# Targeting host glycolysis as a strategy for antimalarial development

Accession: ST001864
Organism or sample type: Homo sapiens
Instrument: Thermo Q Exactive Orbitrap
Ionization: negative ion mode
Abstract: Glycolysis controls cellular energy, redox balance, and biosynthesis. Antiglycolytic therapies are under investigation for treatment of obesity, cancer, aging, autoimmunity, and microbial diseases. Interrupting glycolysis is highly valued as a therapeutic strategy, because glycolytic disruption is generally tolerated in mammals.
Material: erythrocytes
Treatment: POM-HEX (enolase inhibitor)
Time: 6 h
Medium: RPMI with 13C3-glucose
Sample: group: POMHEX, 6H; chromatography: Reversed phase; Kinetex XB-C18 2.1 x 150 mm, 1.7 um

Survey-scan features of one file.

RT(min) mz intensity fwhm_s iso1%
1.21 313.160 2.8e5 2 -
1.21 310.150 2.5e5 2 -
1.21 132.011 2.2e5 2 -
1.21 258.056 1.6e5 3 -
1.21 310.114 1.6e5 3 -
1.22 89.023 1.7e7 6 -
1.22 130.086 1.0e7 3 6
1.22 92.926 5.4e6 5 -
1.22 60.016 4.2e6 17 -
1.22 180.065 1.7e6 3 -
1.22 61.016 1.1e6 21 -
1.22 239.077 9.5e5 9 -
1.22 154.061 8.6e5 9 7
1.22 410.221 7.8e5 3 25
1.22 188.045 7.7e5 3 -
1.22 138.055 7.7e5 3 -
1.22 275.054 7.0e5 3 -
1.22 148.042 5.8e5 3 -
1.22 96.920 5.8e5 9 -
1.22 212.090 5.1e5 3 -
1.22 374.244 4.3e5 4 24
1.22 368.982 4.3e5 7 -
1.22 612.343 4.1e5 3 -
1.22 204.019 3.9e5 3 -
1.22 370.979 3.2e5 9 -
1.22 300.748 3.1e5 5 -
1.22 112.894 3.0e5 7 -
1.22 316.722 2.9e5 4 -
1.22 277.051 2.7e5 3 -
1.22 353.048 2.6e5 3 -
1.22 434.265 2.6e5 4 22
1.22 386.953 2.5e5 9 -
1.22 190.042 2.5e5 3 -
1.22 296.053 2.5e5 7 -
1.22 228.064 2.4e5 3 -
1.22 444.912 2.4e5 6 -
1.22 420.250 2.1e5 3 -
1.22 318.719 2.1e5 5 -
1.22 214.048 2.1e5 3 -
1.22 442.914 2.0e5 5 -
1.22 299.098 2.0e5 5 -
1.22 226.816 1.8e5 6 -
1.22 150.885 1.8e5 6 -
1.22 182.833 1.6e5 6 -
1.22 426.940 1.6e5 5 -
1.22 206.016 1.6e5 2 -
1.22 428.937 1.6e5 7 -
1.22 314.725 1.5e5 4 -
1.22 502.870 1.5e5 5 -
1.22 161.099 1.5e5 7 -
1.22 460.886 1.5e5 5 -
1.22 178.050 1.4e5 3 -
1.22 353.008 1.4e5 9 -
1.22 134.046 1.4e5 3 -
1.22 518.844 1.3e5 6 -
1.22 285.082 1.2e5 3 -
1.22 329.109 1.1e5 3 -
1.22 244.787 1.1e5 6 -
1.22 520.841 1.1e5 3 -
1.22 355.005 1.1e5 7 -
1.22 458.889 1.0e5 7 -
1.22 304.743 9.6e4 5 -
1.22 500.873 9.2e4 5 -
1.22 516.847 9.2e4 3 -
1.22 446.909 9.2e4 5 -
1.22 260.761 9.1e4 5 -
1.22 334.694 8.8e4 3 -
1.22 576.803 8.8e4 5 -
1.22 256.766 8.6e4 4 -
1.22 186.828 7.9e4 5 -
1.22 357.050 7.7e4 15 -
1.22 372.976 7.1e4 9 -
1.22 388.951 7.0e4 8 -
1.22 170.854 6.6e4 9 -
1.22 390.655 6.3e4 5 -
1.22 392.652 6.2e4 3 -
1.22 210.841 6.1e4 7 -
1.22 592.777 5.8e4 4 -
1.22 434.637 5.8e4 5 -
1.22 340.767 5.5e4 8 -
1.22 594.774 5.4e4 3 -
1.22 241.074 5.3e4 5 -
1.22 448.614 5.2e4 3 -
1.22 560.829 5.1e4 3 -
1.22 258.892 5.0e4 7 -
1.22 259.022 4.8e4 33 -
1.22 215.043 4.7e4 7 -
1.22 165.039 4.6e4 6 -
1.22 282.808 4.2e4 8 -
1.22 299.043 3.4e4 5 -
1.23 94.923 3.4e6 9 -
1.23 221.121 1.9e6 7 9
1.23 207.105 2.1e5 5 -
1.23 128.891 2.0e5 8 -
1.23 130.888 1.9e5 8 -
1.23 298.751 1.9e5 5 -
1.23 284.774 1.7e5 5 -
1.23 240.793 1.6e5 4 -
1.23 286.772 1.3e5 5 -
1.23 224.818 1.2e5 6 -
1.23 282.777 1.1e5 5 -
1.23 332.696 1.0e5 3 -
1.23 163.839 9.3e4 9 -
1.23 228.813 8.5e4 5 -
1.23 320.717 8.3e4 4 -
1.23 324.793 7.5e4 6 -
1.23 374.681 7.4e4 5 -
1.23 376.678 7.2e4 4 -
1.23 172.898 6.8e4 11 -
1.23 222.120 6.4e4 7 -
1.23 486.896 6.1e4 5 -
1.23 578.800 5.7e4 4 -
1.23 450.611 5.7e4 3 -
1.23 208.844 5.6e4 5 -
1.23 484.900 5.1e4 7 -
1.23 252.819 5.1e4 5 -
1.24 96.968 2.6e6 13 -
1.24 154.927 2.2e5 13 -
1.24 170.901 1.9e5 12 -
1.24 154.932 1.9e5 10 -
1.24 156.924 8.3e4 12 -
1.24 430.982 5.9e4 9 -
1.24 250.860 5.8e4 8 -
1.24 248.863 5.3e4 9 -
1.24 172.985 3.8e4 11 -
1.25 115.919 8.6e5 7 -
1.25 130.943 2.2e5 7 -
1.25 172.993 8.1e4 8 -
1.25 132.922 7.7e4 6 -
1.25 60.018 7.6e4 3 -
1.25 291.007 6.2e4 6 -
1.25 100.932 5.8e4 7 -
1.25 161.993 5.8e4 7 -
1.25 164.956 5.5e4 9 -
1.25 354.911 4.9e4 11 -
1.25 322.796 4.5e4 7 -
1.25 250.842 4.3e4 10 -
1.25 274.887 3.4e4 11 -
1.25 308.819 3.2e4 4 -
1.26 162.964 1.3e5 11 -
1.26 158.938 1.0e5 9 -
1.26 116.919 8.7e4 8 -
1.26 373.024 8.4e4 15 -
1.26 113.925 4.6e4 9 -
1.26 156.930 4.5e4 8 -
1.26 180.930 4.0e4 16 -
1.26 358.866 3.9e4 3 -
1.26 231.035 3.7e4 9 -
1.26 306.853 3.6e4 9 -
1.26 62.020 3.4e4 15 -
1.27 131.081 5.1e5 20 -
1.27 152.935 2.4e5 11 -
1.27 113.023 2.0e5 6 -
1.27 269.012 8.9e4 15 -
1.27 161.011 5.0e4 13 -
1.27 171.014 4.3e4 11 -
1.27 290.861 4.0e4 12 -
1.29 164.070 1.9e5 12 -
1.29 164.961 6.9e4 9 -
1.29 211.928 4.3e4 16 -
1.29 74.960 3.4e4 11 -
1.29 260.981 3.3e4 9 -
1.31 176.980 4.6e5 12 12
1.32 110.924 3.4e4 7 -
1.32 304.790 2.7e4 3 -
1.33 134.893 2.1e5 9 -
1.33 258.984 7.8e4 11 -
1.33 136.890 6.2e4 8 -
1.33 274.958 4.4e4 9 -
1.33 151.989 2.2e4 3 -
1.34 162.841 2.8e4 3 -
1.36 190.998 3.6e4 3 -
1.36 200.972 3.0e4 5 -
1.36 117.073 2.5e4 6 -
1.38 192.957 4.2e4 16 -
1.38 156.996 2.7e4 6 -
1.38 210.930 2.6e4 13 -
1.38 184.081 2.4e4 3 -
1.39 113.023 2.3e5 5 -
1.39 141.021 7.0e4 12 -
1.39 321.090 3.6e4 5 -
1.39 186.037 3.4e4 3 -
1.39 396.887 3.1e4 3 -
1.39 138.940 3.0e4 6 -
1.39 476.932 2.7e4 3 -
1.39 149.045 2.4e4 8 -
1.39 379.103 2.1e4 6 -
1.40 136.943 1.2e5 3 -
1.40 259.073 9.1e4 8 -
1.40 152.917 5.3e4 10 -
1.40 339.066 3.2e4 6 -
1.40 340.064 3.2e4 3 -
1.40 412.901 3.1e4 4 -
1.40 156.026 3.0e4 4 -
1.40 212.064 3.0e4 9 -
1.40 355.040 2.9e4 6 -
1.40 224.023 2.8e4 4 -
1.40 183.068 2.8e4 4 -
1.40 473.307 2.7e4 4 -
1.40 322.000 2.5e4 3 -
